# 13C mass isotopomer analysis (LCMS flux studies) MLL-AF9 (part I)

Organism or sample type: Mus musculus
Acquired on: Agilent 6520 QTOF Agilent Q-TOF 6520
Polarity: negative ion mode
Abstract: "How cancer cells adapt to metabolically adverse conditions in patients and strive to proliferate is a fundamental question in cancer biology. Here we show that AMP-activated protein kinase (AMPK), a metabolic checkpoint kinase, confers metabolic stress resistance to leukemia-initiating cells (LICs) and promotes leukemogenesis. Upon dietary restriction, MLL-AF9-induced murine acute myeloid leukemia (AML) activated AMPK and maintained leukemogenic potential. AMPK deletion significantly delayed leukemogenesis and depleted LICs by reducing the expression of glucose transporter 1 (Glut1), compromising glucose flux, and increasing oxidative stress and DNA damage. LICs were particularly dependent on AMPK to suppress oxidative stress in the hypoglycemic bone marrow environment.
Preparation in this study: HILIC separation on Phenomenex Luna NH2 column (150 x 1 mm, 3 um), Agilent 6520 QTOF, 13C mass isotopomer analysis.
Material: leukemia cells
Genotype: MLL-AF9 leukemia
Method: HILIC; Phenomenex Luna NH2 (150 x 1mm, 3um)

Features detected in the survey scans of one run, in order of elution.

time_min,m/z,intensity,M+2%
18.00,928.958,1.5e3,36
18.02,408.011,2.9e3,-
18.02,830.356,2.3e3,-
18.02,966.917,1.6e3,-
18.02,517.271,1.6e3,-
18.03,529.288,2.4e3,-
18.05,687.771,1.3e3,-
18.05,597.868,1.3e3,-
18.10,486.248,1.9e3,-
18.10,399.050,1.2e3,-
18.12,513.295,2.6e3,-
18.12,317.097,1.6e3,-
18.12,304.062,1.5e3,-
18.12,471.256,1.4e3,-
18.13,289.090,1.3e3,-
18.15,255.232,2.3e3,-
18.15,119.034,2.3e3,-
18.15,283.261,1.5e3,-
18.15,199.804,1.3e3,-
18.17,805.985,3.0e3,-
18.17,143.106,1.4e3,-
18.18,271.159,1.5e3,-
18.20,311.909,1.3e3,-
18.20,617.242,1.2e3,-
18.20,460.232,1.2e3,-
18.22,288.068,1.3e3,-
18.23,108.901,2.5e3,-
18.25,307.077,2.0e3,-
18.27,336.900,2.7e3,-
18.27,162.838,2.4e3,-
18.27,214.913,1.4e3,-
18.28,210.931,2.0e3,-
18.28,327.032,1.5e3,-
18.30,271.157,2.3e3,-
18.32,334.693,1.4e3,-
18.35,313.907,1.7e3,-
18.37,275.933,1.2e3,-
18.40,208.935,4.1e3,-
18.40,314.905,2.4e3,-
18.40,141.016,1.7e3,-
